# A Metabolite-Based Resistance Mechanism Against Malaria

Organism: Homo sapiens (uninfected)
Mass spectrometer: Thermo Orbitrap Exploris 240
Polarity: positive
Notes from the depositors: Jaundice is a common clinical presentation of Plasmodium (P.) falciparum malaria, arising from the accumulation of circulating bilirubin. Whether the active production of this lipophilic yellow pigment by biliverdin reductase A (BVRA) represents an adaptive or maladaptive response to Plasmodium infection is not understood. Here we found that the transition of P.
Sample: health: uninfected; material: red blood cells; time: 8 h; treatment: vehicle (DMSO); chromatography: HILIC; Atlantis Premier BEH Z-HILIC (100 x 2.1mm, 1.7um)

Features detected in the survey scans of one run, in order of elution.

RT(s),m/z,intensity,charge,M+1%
575,283.069,5.5e5,1,7
575,299.043,2.6e5,-,-
575,555.105,1.6e5,-,-
575,317.007,1.2e5,-,-
575,298.154,1.1e5,-,-
575,557.101,1.0e5,-,-
575,168.049,5.9e4,-,-
575,252.144,5.9e4,-,-
575,543.150,5.6e4,-,-
576,521.167,3.3e5,1,19
576,83.060,2.1e5,-,-
576,298.162,1.7e5,-,-
576,537.141,1.6e5,-,-
576,115.086,6.9e4,-,-
577,172.067,5.1e5,-,-
578,132.102,4.5e5,-,-
578,759.266,3.5e5,1,39
578,410.165,3.4e5,-,-
578,537.115,3.1e5,-,-
578,756.259,2.7e5,-,-
578,748.275,2.1e5,2,55
578,629.225,2.0e5,-,-
578,775.239,1.6e5,-,-
578,793.204,1.5e5,-,-
578,262.086,1.2e5,-,-
579,477.222,5.2e5,-,-
579,81.921,3.5e5,-,-
579,295.025,3.0e5,-,-
579,302.114,2.1e5,-,-
579,191.102,1.7e5,-,-
579,759.339,1.6e5,-,-
579,370.175,1.6e5,-,-
579,616.175,9.3e4,-,-
579,482.404,8.2e4,-,-
579,126.055,7.8e4,-,-
580,618.235,5.5e5,2,57
580,265.102,5.0e5,-,-
580,239.155,3.3e5,-,-
580,856.332,2.2e5,-,-
580,336.052,1.6e5,-,-
580,241.093,1.6e5,-,-
581,774.219,3.6e5,-,-
581,242.098,2.0e5,-,-
581,99.090,1.8e5,-,-
581,726.292,1.3e5,-,-
581,872.806,8.0e4,-,-
582,760.360,5.5e5,-,-
582,853.328,5.2e5,2,75
582,864.320,4.9e5,2,71
582,834.351,3.8e5,2,105
582,99.091,3.2e5,-,-
582,541.113,1.8e5,-,-
582,152.036,1.6e5,-,-
582,746.771,1.6e5,-,-
582,502.185,1.6e5,-,-
582,297.020,1.4e5,-,-
582,873.306,1.4e5,-,-
582,264.105,9.4e4,-,-
583,312.195,5.6e5,-,-
583,734.277,5.4e5,2,48
583,503.200,4.8e5,-,-
583,79.478,3.4e5,-,-
583,186.981,3.2e5,-,-
583,167.154,2.4e5,-,-
583,481.195,2.3e5,-,-
583,119.302,2.2e5,-,-
583,131.118,1.8e5,-,-
583,60.027,1.3e5,-,-
583,515.147,1.3e5,-,-
583,429.200,1.0e5,-,-
583,757.258,1.0e5,-,-
583,144.065,7.9e4,-,-
584,768.212,4.6e5,1,44
584,539.117,3.9e5,-,-
584,292.017,3.0e5,-,-
584,543.113,1.7e5,-,-
584,538.117,1.6e5,-,-
584,333.043,1.6e5,-,-
584,753.758,1.6e5,-,-
584,528.120,1.5e5,-,-
584,237.090,1.5e5,-,-
584,221.095,1.2e5,-,-
584,166.086,9.8e4,-,-
584,239.120,4.9e5,-,-
584,746.270,3.6e5,-,-
584,775.215,1.9e5,1,54
584,761.362,1.5e5,-,-
584,285.161,1.5e5,-,-
585,258.109,4.1e5,-,-
585,286.159,3.5e5,-,-
585,81.921,2.7e5,-,-
585,501.191,2.2e5,-,-
585,552.097,1.9e5,-,-
585,239.152,1.8e5,-,-
585,239.008,1.5e5,-,-
585,239.132,1.4e5,-,-
585,146.081,7.4e4,-,-
585,82.032,6.4e4,-,-
586,759.265,3.0e5,-,-
586,521.241,2.9e5,-,-
586,522.261,1.8e5,-,-
586,629.225,1.4e5,-,-
586,793.202,1.3e5,-,-
586,247.128,1.1e5,-,-
586,277.104,9.9e4,-,-
586,79.021,5.9e4,-,-
587,360.004,1.5e5,-,-
587,537.141,1.1e5,-,-
587,317.007,7.5e4,-,-
587,230.078,7.4e4,-,-
587,299.154,7.0e4,-,-
588,299.043,2.2e5,-,-
588,132.077,1.1e5,-,-
588,298.154,1.1e5,-,-
588,334.337,8.2e4,-,-
589,284.206,1.4e5,-,-
589,368.219,6.7e4,-,-
591,184.985,5.4e5,-,-
591,129.102,2.0e5,-,-
592,113.107,4.7e5,-,-
592,114.091,1.4e5,-,-
592,117.138,1.0e5,-,-
593,139.123,3.3e5,-,-
593,184.180,2.6e5,1,13
593,393.338,5.6e4,-,-
594,76.039,2.2e5,-,-
595,132.102,3.2e5,-,-
596,115.123,4.5e5,-,-
596,169.058,1.8e5,-,-
596,417.221,5.8e4,-,-
596,388.254,5.7e4,-,-
597,72.081,3.1e5,-,-
597,198.128,1.4e5,-,-
597,156.149,1.0e5,-,-
597,118.086,4.4e5,-,-
597,194.117,4.2e5,-,-
597,203.223,4.0e5,1,12
597,154.134,3.2e5,1,14
597,102.127,2.8e5,-,-
597,198.129,1.2e5,-,-
597,198.117,1.1e5,-,-
597,472.239,8.0e4,-,-
597,290.965,6.5e4,-,-
597,145.170,6.5e4,-,-
597,233.078,6.2e4,-,-
597,159.149,6.1e4,-,-
597,185.165,5.6e4,-,-
598,217.104,8.6e4,-,-
599,132.102,3.4e5,-,-
599,199.121,1.7e5,1,14
599,167.154,1.6e5,1,14
599,256.175,1.4e5,-,-
599,125.071,8.2e4,-,-
599,262.128,5.5e4,-,-
600,492.125,2.0e5,1,17
600,514.107,1.8e5,1,26
600,252.144,1.6e5,-,-
600,349.065,1.2e5,-,-
600,270.192,8.9e4,-,-
600,244.022,8.0e4,-,-
600,344.227,7.8e4,-,-
600,293.084,6.0e4,-,-
600,414.044,5.5e4,-,-
601,191.040,5.5e5,-,-
601,234.121,5.3e5,1,12
601,84.044,4.9e5,1,5
601,263.082,3.6e5,1,9
601,131.053,2.1e5,1,9
601,247.108,2.0e5,-,-
601,101.071,1.9e5,-,-
601,346.056,1.9e5,-,-
601,207.014,1.7e5,-,-
601,371.047,1.7e5,-,-
601,148.073,1.7e5,-,-
601,315.127,1.4e5,-,-
601,162.112,1.2e5,-,-
601,151.047,1.2e5,-,-
601,152.032,1.2e5,-,-
601,495.134,1.1e5,-,-
601,359.091,1.1e5,-,-
601,682.158,1.0e5,-,-
601,477.161,9.1e4,-,-
601,331.092,7.7e4,-,-
601,337.109,7.7e4,-,-
601,385.175,7.7e4,-,-
601,503.173,7.6e4,-,-
601,167.021,6.2e4,-,-
601,153.066,6.0e4,-,-
602,139.123,3.2e5,-,-
602,245.993,2.1e5,1,9
602,373.042,6.1e4,-,-
603,147.168,5.9e4,-,-
604,438.378,6.7e4,-,-
605,184.985,5.0e5,-,-
605,132.102,3.3e5,-,-
605,313.980,5.6e4,-,-
606,167.013,2.0e5,-,-
607,116.107,1.1e5,-,-
607,511.837,5.7e4,-,-
608,130.159,3.0e5,-,-
